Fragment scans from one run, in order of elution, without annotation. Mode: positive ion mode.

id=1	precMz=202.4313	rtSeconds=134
mz, I
160.076, 23
161.029, 5
161.079, 100
162.082, 5
186.091, 5

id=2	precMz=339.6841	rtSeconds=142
mz, I
72.876, 3
119.882, 3
139.084, 4
158.060, 12
159.028, 12
182.137, 3
183.114, 4
210.123, 3
239.100, 45
257.027, 6
275.037, 37
276.114, 3
276.131, 4
293.048, 12
296.853, 3
298.987, 4
299.016, 13
299.038, 5
299.055, 5
299.110, 57
304.108, 88
316.029, 28
317.026, 100
317.048, 16
317.066, 11
321.179, 5
322.117, 13
335.059, 5

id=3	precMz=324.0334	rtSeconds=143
mz, I
89.969, 2
113.868, 2
164.093, 2
219.074, 4
224.089, 3
255.066, 2
259.060, 3
261.022, 9
282.076, 2
283.043, 18
283.072, 40
284.020, 3
284.033, 3
301.001, 2
301.053, 100
302.056, 3
319.063, 26

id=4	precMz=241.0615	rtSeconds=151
mz, I
70.065, 2
84.081, 1
89.968, 1
155.081, 3
173.071, 2
177.063, 31
181.028, 1
195.076, 1
199.038, 3
200.200, 3
201.018, 2
209.128, 3
217.049, 1
223.107, 2
225.159, 3
241.061, 100

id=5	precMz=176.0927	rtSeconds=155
mz, I
130.065, 100
131.068, 7
148.076, 15
158.060, 72
159.063, 6
176.091, 76

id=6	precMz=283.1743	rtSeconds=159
mz, I
89.060, 17
133.086, 9
136.062, 10
149.012, 8
150.078, 3
197.012, 3
201.064, 10
219.074, 100
220.078, 10
221.008, 3
225.054, 3
241.027, 9
241.050, 5
241.065, 11
242.032, 3
242.066, 3
242.248, 2
243.029, 27
243.065, 23
255.065, 2
259.038, 9
259.060, 3
260.041, 7
261.039, 12
261.076, 9
265.062, 4
266.082, 4
277.071, 3

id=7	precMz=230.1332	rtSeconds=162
mz, I
139.024, 5
158.060, 2
166.047, 100
167.051, 4
183.058, 7
203.093, 12
203.106, 2

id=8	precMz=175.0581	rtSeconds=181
mz, I
130.065, 100
146.060, 3
148.076, 14
158.060, 72
175.058, 51

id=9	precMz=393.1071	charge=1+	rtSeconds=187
mz, I
84.960, 8
102.970, 5
120.981, 2
239.034, 29
257.045, 100
258.048, 4
275.055, 25

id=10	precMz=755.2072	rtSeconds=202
mz, I
85.094, 3
88.125, 3
89.967, 4
113.866, 4
115.000, 3
191.055, 3
375.715, 3
386.390, 3
455.467, 5
466.094, 4
475.399, 3
494.111, 4
514.627, 3
644.207, 5
692.214, 14
755.209, 100

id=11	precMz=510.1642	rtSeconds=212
mz, I
167.118, 4
195.113, 6
226.003, 12
240.990, 6
244.014, 6
290.066, 12
298.071, 19
299.075, 3
308.076, 12
314.044, 16
314.066, 4
316.081, 100
317.085, 21
331.057, 4
332.053, 70
332.074, 3
333.056, 4
334.092, 85
335.095, 19
339.097, 2
350.065, 3
421.118, 5
464.171, 2
465.178, 6
468.176, 4
482.183, 5
486.188, 4
510.165, 2

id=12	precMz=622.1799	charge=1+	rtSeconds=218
mz, I
299.070, 5
317.080, 28
335.091, 15
362.065, 93
363.069, 7
380.076, 100
381.080, 10

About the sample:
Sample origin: Micromonospora chokoriensis
Instrument: Q Exactive
Study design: Micromonospora chokoriensis strains were grown on A1 agar and extracted to look for desferrioxamine and ferrioxamine siderophores.
This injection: medium: A1 agar; extract: Bligh and Dyer extraction, lower layer, methanol reconstituted; method: Q Exactive
Study: Micromonospora DesFerrioxamines
Accession: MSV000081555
